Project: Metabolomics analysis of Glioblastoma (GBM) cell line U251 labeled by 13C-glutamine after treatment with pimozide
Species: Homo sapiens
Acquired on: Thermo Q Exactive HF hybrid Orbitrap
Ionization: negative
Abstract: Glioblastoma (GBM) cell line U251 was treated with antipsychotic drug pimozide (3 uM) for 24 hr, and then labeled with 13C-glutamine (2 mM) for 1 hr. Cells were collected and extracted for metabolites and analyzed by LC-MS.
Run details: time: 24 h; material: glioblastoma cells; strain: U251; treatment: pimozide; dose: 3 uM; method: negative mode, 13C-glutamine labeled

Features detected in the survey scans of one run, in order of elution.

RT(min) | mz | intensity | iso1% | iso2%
7.73 | 220.900 | 1.9e5 | - | -
7.74 | 554.823 | 1.4e6 | - | -
7.74 | 218.932 | 5.4e5 | - | -
7.74 | 570.796 | 3.9e5 | - | -
7.74 | 581.829 | 3.8e5 | - | -
7.74 | 214.892 | 3.5e5 | - | -
7.74 | 166.961 | 3.2e5 | - | -
7.74 | 387.009 | 2.7e5 | - | -
7.74 | 592.823 | 2.2e5 | - | -
7.74 | 668.771 | 2.0e5 | - | -
7.74 | 217.933 | 1.8e5 | - | -
7.74 | 652.800 | 7.3e5 | - | -
7.74 | 674.783 | 3.2e5 | - | -
7.74 | 630.818 | 1.6e6 | - | -
7.74 | 195.951 | 4.5e5 | - | -
7.74 | 427.024 | 2.7e5 | - | -
7.74 | 641.809 | 2.4e5 | - | -
7.74 | 436.868 | 2.2e5 | - | -
7.74 | 294.906 | 2.1e5 | - | -
7.74 | 315.910 | 1.8e5 | - | -
7.75 | 548.813 | 6.8e5 | - | -
7.75 | 728.795 | 4.2e5 | - | -
7.75 | 619.828 | 2.9e5 | - | -
7.75 | 505.988 | 2.8e5 | - | -
7.75 | 545.980 | 1.8e5 | - | -
7.75 | 189.052 | 1.2e6 | - | -
7.75 | 450.837 | 1.1e6 | - | -
7.75 | 750.778 | 3.6e5 | - | -
7.75 | 589.818 | 2.1e5 | - | -
7.75 | 334.879 | 1.2e6 | - | -
7.75 | 526.832 | 4.6e5 | - | -
7.75 | 608.835 | 4.1e5 | - | -
7.75 | 369.977 | 4.1e5 | - | -
7.75 | 646.792 | 2.7e5 | - | -
7.75 | 275.088 | 2.4e5 | - | -
7.75 | 255.913 | 2.3e5 | - | -
7.75 | 436.827 | 1.9e5 | - | -
7.75 | 236.902 | 8.1e5 | - | -
7.75 | 316.909 | 5.9e5 | - | -
7.75 | 414.846 | 5.4e5 | - | -
7.75 | 332.878 | 2.1e5 | - | -
7.75 | 394.846 | 2.1e5 | - | -
7.75 | 570.841 | 1.8e5 | - | -
7.76 | 428.856 | 1.6e6 | - | -
7.76 | 296.894 | 7.5e5 | - | -
7.76 | 414.885 | 5.4e5 | - | -
7.76 | 306.944 | 4.4e5 | - | -
7.76 | 276.895 | 4.1e5 | - | -
7.76 | 356.861 | 3.8e5 | - | -
7.76 | 234.901 | 2.7e5 | - | -
7.76 | 512.822 | 2.6e5 | - | -
7.76 | 430.856 | 2.2e5 | - | -
7.76 | 679.808 | 2.2e5 | - | -
7.76 | 390.900 | 1.6e6 | - | -
7.76 | 271.999 | 9.2e5 | - | -
7.76 | 422.087 | 2.5e5 | - | -
7.76 | 488.876 | 2.1e5 | - | -
7.76 | 226.977 | 4.6e5 | - | -
7.76 | 523.998 | 3.8e5 | - | -
7.76 | 215.010 | 2.8e5 | - | -
7.77 | 132.946 | 5.0e5 | - | -
7.77 | 568.057 | 3.4e5 | - | -
7.77 | 175.946 | 2.9e5 | - | -
7.77 | 356.999 | 2.3e5 | - | -
7.78 | 252.924 | 7.4e5 | - | -
7.78 | 264.952 | 2.4e5 | - | -
7.78 | 587.029 | 7.0e5 | - | -
7.78 | 685.008 | 3.2e5 | - | -
7.78 | 613.140 | 9.5e5 | 26 | -
7.78 | 567.053 | 4.0e5 | - | -
7.78 | 420.021 | 1.7e5 | - | -
7.78 | 282.962 | 7.2e5 | - | -
7.78 | 259.022 | 4.9e5 | - | -
7.78 | 234.913 | 3.3e5 | - | -
7.78 | 286.945 | 2.0e5 | - | -
7.79 | 196.895 | 9.0e5 | - | -
7.79 | 402.994 | 8.8e5 | 19 | -
7.79 | 322.044 | 3.2e5 | - | -
7.80 | 140.012 | 2.2e5 | - | -
7.80 | 368.877 | 1.8e5 | - | -
7.80 | 111.009 | 5.7e5 | 7 | -
7.80 | 115.022 | 2.5e5 | - | -
7.80 | 114.019 | 2.2e5 | - | -
7.80 | 374.885 | 1.8e5 | - | -
7.80 | 186.939 | 2.0e5 | - | -
7.81 | 136.024 | 9.6e5 | - | -
7.81 | 261.072 | 6.8e5 | 5 | -
7.81 | 115.003 | 2.6e5 | - | -
7.81 | 119.017 | 1.7e5 | - | -
7.81 | 165.019 | 7.0e5 | 10 | -
7.81 | 132.868 | 5.5e5 | - | -
7.81 | 147.030 | 4.5e5 | - | -
7.81 | 226.985 | 2.5e5 | - | -
7.81 | 121.030 | 2.4e5 | - | -
7.81 | 129.019 | 2.2e5 | - | -
7.81 | 300.931 | 2.0e5 | - | -
7.81 | 116.928 | 4.4e5 | - | -
7.81 | 130.958 | 2.5e5 | - | -
7.81 | 254.926 | 1.2e6 | - | -
7.81 | 208.934 | 1.1e6 | - | -
7.81 | 134.865 | 5.4e5 | - | -
7.81 | 131.035 | 5.3e5 | - | -
7.81 | 210.931 | 4.7e5 | - | -
7.81 | 117.019 | 4.2e5 | - | -
7.81 | 268.941 | 2.8e5 | - | -
7.81 | 248.918 | 2.7e5 | - | -
7.81 | 286.911 | 1.8e5 | - | -
7.82 | 270.900 | 3.6e5 | - | -
7.82 | 319.043 | 5.7e5 | - | -
7.83 | 322.913 | 3.3e5 | - | -
7.83 | 98.974 | 1.8e5 | - | -
7.84 | 342.087 | 2.9e5 | - | -
7.84 | 173.957 | 1.9e5 | - | -
7.85 | 128.005 | 4.0e5 | - | -
7.85 | 218.963 | 5.5e5 | - | -
7.85 | 304.944 | 2.3e5 | - | -
7.85 | 194.989 | 9.9e5 | 5 | -
7.86 | 154.947 | 3.1e5 | - | -
7.86 | 274.954 | 3.6e5 | - | -
7.86 | 316.948 | 1.8e5 | - | -
7.87 | 262.976 | 7.5e5 | 7 | -
7.87 | 209.004 | 3.5e5 | - | -
7.87 | 114.990 | 2.8e5 | - | -
7.87 | 206.967 | 1.3e6 | 4 | 1
7.87 | 276.991 | 3.5e5 | - | -
7.87 | 330.963 | 2.9e5 | - | -
7.87 | 180.973 | 1.1e6 | - | -
7.87 | 248.960 | 6.4e5 | 6 | -
7.87 | 344.979 | 2.1e5 | - | -
7.87 | 278.949 | 1.9e5 | - | -
7.88 | 243.042 | 6.5e5 | 9 | 3
7.90 | 86.008 | 1.9e5 | - | -
7.94 | 102.957 | 3.3e5 | - | -
7.94 | 425.080 | 2.5e5 | - | -
7.94 | 430.097 | 1.8e5 | 16 | -
7.94 | 191.067 | 3.3e5 | 9 | -
7.94 | 742.068 | 1.7e5 | 28 | -
8.00 | 276.020 | 7.7e5 | 30 | -
8.00 | 195.013 | 2.3e5 | - | -
8.00 | 638.143 | 4.3e5 | - | -
8.00 | 633.127 | 3.0e5 | 28 | 17
8.00 | 616.162 | 1.5e6 | 19 | 13
8.00 | 611.145 | 1.0e6 | 27 | 15
8.00 | 167.018 | 9.9e5 | - | -
8.00 | 364.986 | 5.4e5 | 9 | -
8.00 | 621.178 | 5.2e5 | 15 | -
8.00 | 312.973 | 3.6e5 | 5 | -
8.00 | 226.985 | 3.0e5 | - | -
8.02 | 290.967 | 2.3e5 | - | -
8.07 | 164.947 | 6.1e5 | - | -
8.07 | 98.956 | 4.1e5 | - | -
8.07 | 186.929 | 4.5e5 | - | -
8.15 | 579.026 | 1.7e6 | 17 | 5
8.15 | 601.008 | 3.9e5 | 17 | 7
8.15 | 300.000 | 6.8e5 | 18 | -
8.16 | 387.117 | 1.8e5 | 19 | -
8.20 | 442.017 | 3.9e5 | - | -
8.22 | 402.011 | 3.2e5 | 9 | -
8.25 | 308.978 | 5.3e5 | - | -
8.26 | 134.865 | 3.4e5 | - | -
8.26 | 132.868 | 3.4e5 | - | -
8.28 | 312.094 | 1.7e5 | - | -
8.34 | 549.951 | 1.8e5 | - | -
8.36 | 527.969 | 9.3e5 | 14 | -
8.36 | 504.942 | 3.0e5 | - | -
8.39 | 483.964 | 1.7e5 | 42 | -
8.40 | 176.936 | 1.9e5 | - | -
8.41 | 360.970 | 1.1e6 | - | -
8.41 | 208.934 | 8.4e5 | - | -
8.41 | 286.911 | 2.0e5 | - | -
8.42 | 368.999 | 8.3e5 | 9 | -
8.43 | 390.980 | 1.7e5 | - | -
8.44 | 482.960 | 1.5e6 | - | -
8.47 | 399.009 | 3.0e5 | - | -
8.59 | 213.085 | 1.1e6 | 8 | 5
8.59 | 227.101 | 1.8e5 | - | -
8.59 | 319.063 | 1.7e5 | 17 | -
8.60 | 87.009 | 2.5e5 | - | -
8.61 | 264.951 | 8.6e5 | 4 | 1
8.62 | 225.099 | 2.1e5 | - | -
8.69 | 155.059 | 2.6e5 | - | -
8.69 | 222.049 | 1.2e6 | 8 | -
8.69 | 328.027 | 4.6e5 | 17 | 13
8.69 | 331.113 | 3.1e5 | 14 | -
8.69 | 93.046 | 2.4e5 | - | -
8.69 | 236.065 | 2.2e5 | - | -
8.69 | 110.072 | 1.8e5 | - | -
8.70 | 309.131 | 4.2e5 | 14 | -
8.73 | 131.083 | 1.1e6 | 6 | -
8.73 | 241.092 | 1.1e6 | 8 | -
8.73 | 388.944 | 3.2e5 | 5 | -
8.73 | 421.158 | 2.4e5 | - | -
8.74 | 307.151 | 1.9e5 | - | -
8.80 | 567.915 | 4.1e5 | 19 | 10
8.80 | 618.921 | 3.3e5 | 16 | -
8.80 | 326.940 | 2.0e5 | 27 | -
8.80 | 283.454 | 1.9e5 | 23 | -
8.80 | 558.900 | 2.0e5 | 15 | -
8.80 | 224.989 | 4.9e5 | 14 | -
8.80 | 485.198 | 3.9e5 | - | -
